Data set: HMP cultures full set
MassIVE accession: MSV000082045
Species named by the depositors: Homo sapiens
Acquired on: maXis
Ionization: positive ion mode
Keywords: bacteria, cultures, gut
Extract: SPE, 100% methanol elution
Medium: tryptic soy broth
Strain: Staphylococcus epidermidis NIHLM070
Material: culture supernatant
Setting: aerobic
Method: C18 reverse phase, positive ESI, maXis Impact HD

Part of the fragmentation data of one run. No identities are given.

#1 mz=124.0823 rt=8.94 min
| m/z | rel. int. |
|---|---|
| 124.083 | 100 |
| 106.066 | 11 |
| 107.055 | 4 |
| 83.054 | 4 |
| 84.038 | 4 |

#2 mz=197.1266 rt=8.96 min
| m/z | rel. int. |
|---|---|
| 197.125 | 100 |
| 169.131 | 15 |
| 139.163 | 10 |
| 169.110 | 8 |
| 98.056 | 8 |
| 123.109 | 8 |
| 140.049 | 7 |
| 137.101 | 7 |
| 154.072 | 7 |
| 179.067 | 7 |
| 95.080 | 7 |
| 124.108 | 7 |
| 153.061 | 5 |

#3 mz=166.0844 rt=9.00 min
| m/z | rel. int. |
|---|---|
| 120.077 | 100 |
| 124.084 | 17 |
| 84.057 | 16 |
| 107.962 | 12 |
| 132.051 | 12 |
| 108.049 | 9 |
| 121.055 | 8 |
| 139.114 | 8 |
| 120.156 | 6 |
| 149.054 | 6 |

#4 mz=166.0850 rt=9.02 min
| m/z | rel. int. |
|---|---|
| 120.075 | 100 |
| 166.085 | 43 |
| 124.083 | 22 |
| 103.058 | 11 |
| 125.066 | 7 |
| 121.084 | 6 |
| 125.085 | 5 |

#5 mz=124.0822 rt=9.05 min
| m/z | rel. int. |
|---|---|
| 124.082 | 100 |
| 106.066 | 11 |
| 107.058 | 5 |
| 84.033 | 4 |
| 83.053 | 3 |

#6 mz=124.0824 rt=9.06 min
| m/z | rel. int. |
|---|---|
| 124.082 | 100 |
| 83.053 | 11 |
| 106.067 | 4 |

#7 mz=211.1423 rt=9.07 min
| m/z | rel. int. |
|---|---|
| 211.141 | 100 |
| 86.091 | 22 |
| 167.128 | 7 |
| 98.047 | 6 |
| 183.113 | 6 |
| 154.069 | 6 |
| 155.157 | 6 |
| 125.103 | 6 |
| 136.105 | 6 |
| 156.151 | 6 |
| 138.121 | 5 |
| 171.117 | 5 |
| 183.142 | 5 |

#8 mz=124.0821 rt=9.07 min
| m/z | rel. int. |
|---|---|
| 124.082 | 100 |
| 106.066 | 7 |
| 119.888 | 4 |
| 107.058 | 3 |

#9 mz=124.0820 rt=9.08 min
| m/z | rel. int. |
|---|---|
| 124.082 | 100 |
| 106.067 | 3 |
| 106.082 | 2 |
| 108.037 | 2 |
| 83.054 | 2 |

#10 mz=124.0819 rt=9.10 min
| m/z | rel. int. |
|---|---|
| 124.081 | 100 |
| 106.067 | 6 |

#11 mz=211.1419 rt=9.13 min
| m/z | rel. int. |
|---|---|
| 211.144 | 100 |
| 154.071 | 11 |
| 183.147 | 10 |
| 98.056 | 6 |
| 105.981 | 3 |

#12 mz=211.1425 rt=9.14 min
| m/z | rel. int. |
|---|---|
| 211.141 | 100 |
| 86.090 | 20 |
| 155.155 | 12 |
| 114.083 | 11 |
| 135.119 | 7 |
| 98.054 | 6 |
| 83.075 | 6 |
| 138.122 | 6 |
| 154.071 | 5 |
| 165.161 | 5 |
| 154.116 | 4 |

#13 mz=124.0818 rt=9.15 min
| m/z | rel. int. |
|---|---|
| 124.083 | 100 |
| 83.052 | 10 |
| 107.077 | 6 |
| 106.062 | 3 |

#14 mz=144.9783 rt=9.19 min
| m/z | rel. int. |
|---|---|
| 121.961 | 100 |
| 144.978 | 18 |
| 123.959 | 13 |
| 131.957 | 10 |
| 123.938 | 3 |
| 125.947 | 3 |
| 98.051 | 2 |

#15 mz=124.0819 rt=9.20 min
| m/z | rel. int. |
|---|---|
| 124.083 | 100 |
| 106.071 | 7 |
| 82.057 | 3 |
| 115.961 | 2 |

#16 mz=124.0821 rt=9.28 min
| m/z | rel. int. |
|---|---|
| 124.082 | 100 |
| 106.066 | 12 |
| 83.054 | 4 |
| 116.968 | 3 |

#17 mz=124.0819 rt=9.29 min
| m/z | rel. int. |
|---|---|
| 124.083 | 100 |
| 108.038 | 3 |
| 106.043 | 3 |
| 106.065 | 3 |

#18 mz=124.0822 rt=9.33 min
| m/z | rel. int. |
|---|---|
| 124.082 | 100 |
| 97.059 | 4 |
| 105.065 | 4 |
| 106.066 | 3 |
| 83.051 | 3 |

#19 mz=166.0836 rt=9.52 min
| m/z | rel. int. |
|---|---|
| 120.075 | 100 |
| 124.083 | 26 |
| 103.048 | 23 |
| 107.084 | 13 |
| 139.119 | 11 |
| 121.074 | 9 |
| 125.079 | 7 |
| 83.055 | 7 |
| 84.037 | 7 |
| 118.060 | 7 |
| 150.062 | 6 |
| 149.055 | 5 |
| 93.065 | 4 |

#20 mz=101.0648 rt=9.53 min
| m/z | rel. int. |
|---|---|
| 101.065 | 100 |
| 97.998 | 15 |

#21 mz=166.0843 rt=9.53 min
| m/z | rel. int. |
|---|---|
| 120.076 | 100 |
| 124.083 | 14 |
| 103.046 | 6 |
| 121.085 | 4 |
| 79.048 | 3 |
| 149.057 | 3 |
| 148.069 | 3 |

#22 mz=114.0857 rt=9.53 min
| m/z | rel. int. |
|---|---|
| 114.087 | 100 |
| 79.048 | 11 |
| 74.937 | 9 |

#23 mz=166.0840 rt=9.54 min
| m/z | rel. int. |
|---|---|
| 120.076 | 100 |
| 166.083 | 28 |
| 124.085 | 15 |
| 149.057 | 8 |
| 91.047 | 7 |
| 125.083 | 7 |
| 139.120 | 6 |
| 131.029 | 5 |
| 123.073 | 4 |
| 93.062 | 4 |
| 121.078 | 4 |
| 82.057 | 4 |

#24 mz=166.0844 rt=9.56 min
| m/z | rel. int. |
|---|---|
| 120.076 | 100 |
| 166.084 | 28 |
| 121.080 | 14 |
| 139.117 | 11 |
| 124.067 | 7 |
| 107.045 | 7 |
| 77.027 | 7 |
| 119.082 | 5 |
| 124.085 | 5 |

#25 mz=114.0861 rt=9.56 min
| m/z | rel. int. |
|---|---|
| 114.087 | 100 |
| 79.048 | 23 |
| 99.072 | 10 |
| 108.006 | 9 |

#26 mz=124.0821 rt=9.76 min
| m/z | rel. int. |
|---|---|
| 124.082 | 100 |
| 106.068 | 11 |
| 83.052 | 3 |
| 109.051 | 2 |
| 95.082 | 2 |

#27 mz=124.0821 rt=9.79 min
| m/z | rel. int. |
|---|---|
| 124.083 | 100 |
| 106.065 | 4 |
| 82.056 | 3 |
| 107.051 | 2 |

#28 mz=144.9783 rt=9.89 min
| m/z | rel. int. |
|---|---|
| 121.961 | 100 |
| 123.959 | 15 |
| 144.978 | 14 |
| 131.957 | 8 |
| 122.969 | 2 |

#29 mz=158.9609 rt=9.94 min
| m/z | rel. int. |
|---|---|
| 90.970 | 100 |
| 100.070 | 12 |
| 117.061 | 4 |
| 91.974 | 4 |

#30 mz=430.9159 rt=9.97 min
| m/z | rel. int. |
|---|---|
| 226.950 | 100 |
| 90.970 | 53 |
| 158.959 | 39 |
| 429.320 | 12 |
| 245.092 | 8 |
| 320.852 | 6 |
| 324.916 | 6 |
| 428.730 | 6 |
| 244.840 | 5 |
| 429.372 | 5 |
| 140.892 | 4 |
| 227.108 | 4 |
| 228.007 | 4 |
| 295.083 | 4 |
| 429.251 | 4 |
| 429.287 | 4 |
| 298.973 | 4 |
| 359.202 | 3 |
| 429.175 | 2 |
